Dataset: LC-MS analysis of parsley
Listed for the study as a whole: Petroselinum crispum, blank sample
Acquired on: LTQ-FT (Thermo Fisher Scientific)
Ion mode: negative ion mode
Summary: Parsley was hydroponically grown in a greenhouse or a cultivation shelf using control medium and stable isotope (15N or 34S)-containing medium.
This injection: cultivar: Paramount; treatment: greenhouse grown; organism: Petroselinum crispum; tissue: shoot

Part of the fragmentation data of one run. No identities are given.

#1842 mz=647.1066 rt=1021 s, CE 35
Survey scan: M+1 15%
244.926/22
265.182/13
304.967/75
323.168/15
397.172/33
436.101/9
467.136/18
473.277/6
482.305/13
513.195/18
514.142/32
527.286/7
529.112/7
555.278/11
568.280/21
573.252/6
586.435/79
587.392/100
602.880/12
604.773/57
605.430/56
615.286/93

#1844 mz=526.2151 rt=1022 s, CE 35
243.852/54
334.344/29
358.946/39
364.009/41
392.067/69
394.249/66
466.177/11
481.996/100
482.765/13
508.209/33

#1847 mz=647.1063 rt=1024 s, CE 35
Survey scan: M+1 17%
244.972/11
265.103/21
305.108/74
397.133/8
415.191/55
472.953/5
496.396/5
511.174/7
511.973/7
512.955/41
513.843/13
514.975/15
523.589/6
529.149/8
537.227/11
542.923/13
568.286/7
586.461/41
587.259/89
605.380/100
615.163/79
628.821/6

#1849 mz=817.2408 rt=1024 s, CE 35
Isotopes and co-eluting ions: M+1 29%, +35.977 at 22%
474.944/21
477.307/15
603.474/4
645.250/100
683.343/7
772.717/10
798.553/7

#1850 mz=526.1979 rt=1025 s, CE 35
243.941/30
288.065/9
327.116/16
348.794/26
351.276/34
363.964/27
380.914/22
391.874/16
394.052/100
395.198/33
425.981/25
428.176/39
438.852/37
439.759/39
441.901/21
482.220/56
508.928/16

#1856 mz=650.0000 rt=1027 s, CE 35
307.139/100
344.206/21
371.725/24
381.261/35
411.157/29
474.253/35
515.983/48
585.853/55
589.529/51
607.023/35
619.941/33
631.899/14

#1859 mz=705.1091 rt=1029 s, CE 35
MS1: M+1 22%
321.254/7
363.093/100
439.064/9
468.831/11
494.862/14
569.625/16
601.451/17
685.151/12
686.647/45

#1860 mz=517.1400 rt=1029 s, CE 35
191.172/11
240.950/7
274.916/13
279.001/13
294.879/13
307.146/7
322.994/16
327.030/64
337.216/31
342.998/50
345.101/53
383.137/100
385.014/27
413.081/10
419.146/6
426.953/16
451.039/13
470.894/17
472.706/34
498.975/17

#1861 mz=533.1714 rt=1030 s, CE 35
191.045/100
322.966/4
396.926/3
434.834/5
489.998/3
515.376/7

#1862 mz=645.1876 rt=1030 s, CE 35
339.196/6
381.182/8
453.241/20
471.262/7
481.094/5
513.265/54
525.227/3
567.250/31
585.275/100
603.175/12
613.032/9

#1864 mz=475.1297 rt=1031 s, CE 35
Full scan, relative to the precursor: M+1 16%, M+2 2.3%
134.087/3
184.022/14
237.915/7
273.172/7
299.066/8
323.939/5
340.062/11
341.373/12
341.975/29
343.144/5
352.814/6
371.360/9
374.759/4
377.955/13
386.060/7
389.170/100
429.773/4
444.094/5
445.839/6
457.991/27

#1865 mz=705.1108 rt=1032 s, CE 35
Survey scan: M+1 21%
259.060/15
344.002/11
345.265/10
360.809/9
362.848/100
379.037/5
438.894/8
497.159/12
512.804/38
568.972/9
571.028/15
661.155/15

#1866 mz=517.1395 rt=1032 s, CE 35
175.035/30
250.043/8
269.118/7
294.877/6
304.989/13
336.848/5
340.066/5
341.188/10
342.929/9
344.997/24
382.987/100
456.978/21
473.116/6
476.077/5
485.183/5
487.157/22
499.256/40

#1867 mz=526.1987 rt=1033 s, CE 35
243.980/100
248.041/26
358.049/20
380.233/16
394.216/19
401.903/24
437.881/24
465.748/16
508.070/77

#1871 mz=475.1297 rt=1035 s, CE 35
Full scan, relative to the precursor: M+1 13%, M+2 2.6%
284.127/5
291.226/8
306.020/15
329.260/6
341.993/62
343.936/4
371.083/11
378.186/14
389.135/100
411.891/7
430.020/12
440.285/4

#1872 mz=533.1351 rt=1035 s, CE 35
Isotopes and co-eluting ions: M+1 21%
191.131/100
267.095/3
326.844/4
359.128/3
399.004/4
443.068/4

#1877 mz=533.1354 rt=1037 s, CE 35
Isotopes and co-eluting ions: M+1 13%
173.035/5
191.079/100
338.971/3
398.828/5
489.021/3
514.837/10

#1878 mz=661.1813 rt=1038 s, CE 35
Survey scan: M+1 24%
317.127/4
411.171/7
429.230/4
435.277/3
453.252/9
471.240/69
495.332/6
513.198/21
567.263/11
585.225/45
587.188/4
601.116/18
619.374/10
629.173/100
643.279/25

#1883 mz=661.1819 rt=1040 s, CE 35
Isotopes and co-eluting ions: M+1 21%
411.149/6
435.239/3
453.081/7
471.265/71
495.219/5
513.238/13
567.255/15
585.384/28
601.189/14
617.299/5
619.266/11
629.206/100
643.110/21

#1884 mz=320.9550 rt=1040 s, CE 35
174.989/4
204.977/6
246.913/5
260.956/100
274.991/4
276.959/4
303.096/17

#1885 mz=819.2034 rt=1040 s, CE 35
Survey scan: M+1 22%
476.064/14
476.952/69
552.428/13
645.178/39
647.347/100
684.846/20
687.090/13
698.855/20
715.010/4
757.598/26

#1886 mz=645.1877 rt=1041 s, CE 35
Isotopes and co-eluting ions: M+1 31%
303.064/3
421.232/4
435.265/5
453.162/18
471.288/3
473.324/4
513.193/49
535.201/13
553.417/3
567.236/24
585.346/100
603.118/9
613.189/6

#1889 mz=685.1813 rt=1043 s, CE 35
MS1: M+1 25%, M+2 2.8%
217.199/4
303.082/11
321.101/8
342.900/11
345.083/6
363.056/6
521.075/25
538.907/6
581.167/19
625.278/14
667.139/100

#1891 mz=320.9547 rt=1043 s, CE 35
175.076/5
204.936/5
261.003/100
275.139/3
277.068/5
302.977/22

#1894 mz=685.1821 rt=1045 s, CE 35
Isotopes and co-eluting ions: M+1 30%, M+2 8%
321.079/4
343.051/13
345.075/3
362.999/4
521.223/25
539.166/11
581.246/19
625.199/16
667.165/100

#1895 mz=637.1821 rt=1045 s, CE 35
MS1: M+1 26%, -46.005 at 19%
295.192/100
339.231/15
374.066/11
402.977/15
444.684/10
461.012/12
502.810/69
590.946/10
617.143/15

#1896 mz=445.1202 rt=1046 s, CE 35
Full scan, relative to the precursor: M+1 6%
151.106/19
161.084/5
203.086/9
268.881/11
317.087/4
327.033/13
329.028/4
341.059/56
347.401/5
354.815/18
356.817/7
357.662/6
381.309/13
383.206/7
384.205/6
399.072/48
400.900/9
426.978/100

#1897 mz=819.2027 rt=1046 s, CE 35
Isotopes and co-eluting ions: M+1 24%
343.149/7
360.914/14
476.911/37
647.172/100
653.576/8
670.958/4
745.890/5

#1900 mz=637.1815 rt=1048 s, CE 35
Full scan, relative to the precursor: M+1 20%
275.053/36
293.867/35
295.012/65
311.215/100
360.201/19
426.854/37
445.219/26
460.507/24
502.992/40
518.808/21
546.901/39
573.952/49

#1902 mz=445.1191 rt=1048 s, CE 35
133.026/34
151.019/18
225.186/8
253.003/16
269.056/8
311.033/26
316.104/6
341.133/69
347.021/7
382.968/5
385.431/11
394.071/11
401.157/18
414.886/19
426.965/100

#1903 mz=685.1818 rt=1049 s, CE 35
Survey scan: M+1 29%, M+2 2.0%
217.264/5
321.975/4
342.796/4
344.056/11
345.970/3
363.164/5
401.203/5
438.277/3
521.199/7
522.184/18
539.317/5
581.706/12
582.370/8
626.373/19
667.574/64
668.211/100

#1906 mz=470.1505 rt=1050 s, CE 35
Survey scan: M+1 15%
294.043/4
341.084/100
384.240/6
450.517/4
451.853/11

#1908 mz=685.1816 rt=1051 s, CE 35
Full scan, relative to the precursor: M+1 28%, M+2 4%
217.081/3
321.124/9
322.101/4
343.082/8
344.163/14
346.091/5
480.104/4
521.048/17
522.151/26
540.233/5
582.276/16
625.118/6
626.214/13
667.168/29
668.245/100

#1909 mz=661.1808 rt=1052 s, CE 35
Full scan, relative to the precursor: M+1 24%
319.014/3
358.337/4
471.229/28
472.146/74
494.753/3
496.257/8
513.235/4
514.234/16
528.020/4
539.980/5
557.960/4
567.350/6
568.196/8
585.243/10
586.246/46
602.312/23
620.244/16
629.179/20
630.245/100
644.054/28
644.657/5

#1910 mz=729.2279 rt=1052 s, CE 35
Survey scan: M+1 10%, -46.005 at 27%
275.172/75
297.046/54
386.987/85
417.245/32
422.864/82
524.978/85
552.699/19
594.076/48
604.179/48
604.820/29
624.817/93
645.351/100
667.881/95

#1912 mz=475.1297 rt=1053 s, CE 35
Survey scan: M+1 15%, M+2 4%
133.073/51
224.894/11
270.145/24
279.259/20
299.228/13
324.877/31
338.905/23
341.116/84
359.120/15
370.851/44
377.039/14
385.196/76
394.980/52
429.112/48
430.722/41
444.509/22
456.237/39
457.043/100

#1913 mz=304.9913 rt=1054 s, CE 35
115.010/9
132.939/100
245.025/17

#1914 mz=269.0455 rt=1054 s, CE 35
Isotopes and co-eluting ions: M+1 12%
115.027/4
133.070/67
149.006/31
151.079/13
159.030/8
181.177/10
183.105/19
185.215/4
197.066/5
201.094/29
209.016/5
222.982/74
224.003/4
225.078/100
227.102/19
251.151/7

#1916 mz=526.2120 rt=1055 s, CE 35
184.139/38
243.971/100
333.699/28
368.907/26
390.024/33
392.151/41
394.299/36
394.938/33
405.277/67
428.053/100
439.314/33
483.858/48
488.261/31
507.745/21
516.484/59

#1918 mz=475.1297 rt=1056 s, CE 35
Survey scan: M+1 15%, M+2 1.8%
132.999/35
157.106/23
240.833/12
299.177/42
303.210/21
323.821/16
329.068/24
340.985/59
343.139/22
370.047/12
385.222/100
386.989/21
403.214/11
412.863/62
415.341/9
443.049/10
456.441/89
457.137/70

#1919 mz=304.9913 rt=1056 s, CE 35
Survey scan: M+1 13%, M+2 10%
115.068/6
132.976/100
244.996/16

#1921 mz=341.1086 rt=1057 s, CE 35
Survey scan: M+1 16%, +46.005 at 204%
112.862/11
114.050/10
119.092/5
119.978/7
143.122/21
143.977/34
149.152/5
160.953/16
161.966/16
175.030/67
179.008/80
180.024/100
191.002/9
231.197/10
237.784/6
244.971/3
253.967/20
280.045/5
281.241/4
296.314/4
297.949/60
323.930/20

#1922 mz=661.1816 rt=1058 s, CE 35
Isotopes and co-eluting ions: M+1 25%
320.216/5
421.720/6
436.376/5
453.040/6
454.112/4
464.167/5
471.167/25
472.247/39
496.207/6
514.167/11
526.548/4
527.935/13
539.971/4
567.709/7
568.335/24
586.217/50
602.185/4
619.791/16
629.315/25
630.207/100
643.964/29
644.608/9

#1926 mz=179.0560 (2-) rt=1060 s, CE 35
71.034/8
74.982/6
86.902/7
88.950/31
98.920/5
101.085/4
106.857/4
113.027/10
116.984/3
118.979/20
124.977/8
130.941/17
135.049/7
140.879/9
143.033/61
148.946/5
158.977/6
160.931/100

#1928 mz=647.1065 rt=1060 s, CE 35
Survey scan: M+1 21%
226.946/15
265.063/18
283.272/7
305.066/19
397.275/19
414.992/9
453.398/10
455.165/10
470.978/8
511.555/11
513.246/13
514.429/26
515.340/7
558.393/6
567.937/12
569.314/16
586.179/43
587.362/71
604.123/6
605.384/100
615.369/28
629.245/20

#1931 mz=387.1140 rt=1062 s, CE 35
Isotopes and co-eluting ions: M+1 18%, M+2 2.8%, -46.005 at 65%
341.326/21
342.237/100

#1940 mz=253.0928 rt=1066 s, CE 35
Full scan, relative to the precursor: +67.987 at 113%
75.068/3
86.941/13
97.003/4
120.895/12
129.022/6
133.000/100
135.062/3
148.824/9
164.940/4
167.039/66
176.803/5
179.056/15
192.971/12
207.047/24
209.107/35
211.140/9
235.109/48

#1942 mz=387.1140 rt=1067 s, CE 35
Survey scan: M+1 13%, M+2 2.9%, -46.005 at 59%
341.203/100

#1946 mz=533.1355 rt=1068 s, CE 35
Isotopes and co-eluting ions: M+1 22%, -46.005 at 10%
191.094/100
444.767/5
514.458/8

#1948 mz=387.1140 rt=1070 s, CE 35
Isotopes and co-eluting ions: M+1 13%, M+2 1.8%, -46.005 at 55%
341.069/100

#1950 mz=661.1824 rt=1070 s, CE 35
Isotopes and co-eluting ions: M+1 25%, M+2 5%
403.202/5
411.173/7
453.275/7
471.233/73
495.119/4
507.361/3
513.112/16
525.250/6
567.247/11
585.245/51
601.125/12
611.126/5
619.265/7
629.310/100
643.231/27

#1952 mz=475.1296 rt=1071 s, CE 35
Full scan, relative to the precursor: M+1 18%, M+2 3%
134.059/17
143.058/10
178.798/8
266.871/5
273.177/6
297.085/5
299.941/4
306.353/5
309.195/7
325.109/12
342.019/34
346.930/30
356.145/6
359.217/9
371.982/4
388.270/6
389.216/100
432.180/10
439.753/6
457.796/43
458.747/14

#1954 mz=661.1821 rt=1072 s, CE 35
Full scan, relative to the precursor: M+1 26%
411.115/4
453.106/5
471.234/62
495.194/5
513.284/16
567.137/15
585.321/32
601.349/12
611.175/5
619.247/9
629.203/100
643.279/24

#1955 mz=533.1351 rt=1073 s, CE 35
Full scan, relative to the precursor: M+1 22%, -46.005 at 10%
171.005/3
191.102/100

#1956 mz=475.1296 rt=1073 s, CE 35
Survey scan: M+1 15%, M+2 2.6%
190.934/10
212.228/4
281.848/4
291.096/4
303.980/8
329.171/8
335.050/4
340.310/5
341.905/33
346.168/7
347.117/33
360.188/7
369.962/4
378.113/18
384.251/5
388.049/9
389.217/100
391.308/4
405.095/18
430.413/14
432.223/18
457.769/8

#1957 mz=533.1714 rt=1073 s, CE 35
191.075/100
357.182/6
359.330/3
401.349/3
489.057/4

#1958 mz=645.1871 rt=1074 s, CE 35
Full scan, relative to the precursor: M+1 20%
381.286/5
453.238/11
513.223/29
567.068/43
585.316/100
603.322/10

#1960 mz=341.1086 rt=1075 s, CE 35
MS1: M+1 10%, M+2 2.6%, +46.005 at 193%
101.034/5
113.005/21
119.011/18
130.887/5
143.058/20
160.880/17
179.001/100
295.122/10

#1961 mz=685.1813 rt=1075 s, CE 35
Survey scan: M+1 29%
303.181/7
321.131/4
342.979/4
345.096/5
521.108/16
539.068/11
581.257/16
625.226/14
667.160/100

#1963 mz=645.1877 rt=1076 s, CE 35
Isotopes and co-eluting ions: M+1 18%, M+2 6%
402.975/3
435.026/5
453.213/25
471.066/4
513.131/46
525.324/4
555.381/3
567.083/45
585.297/100
603.240/11
613.467/5
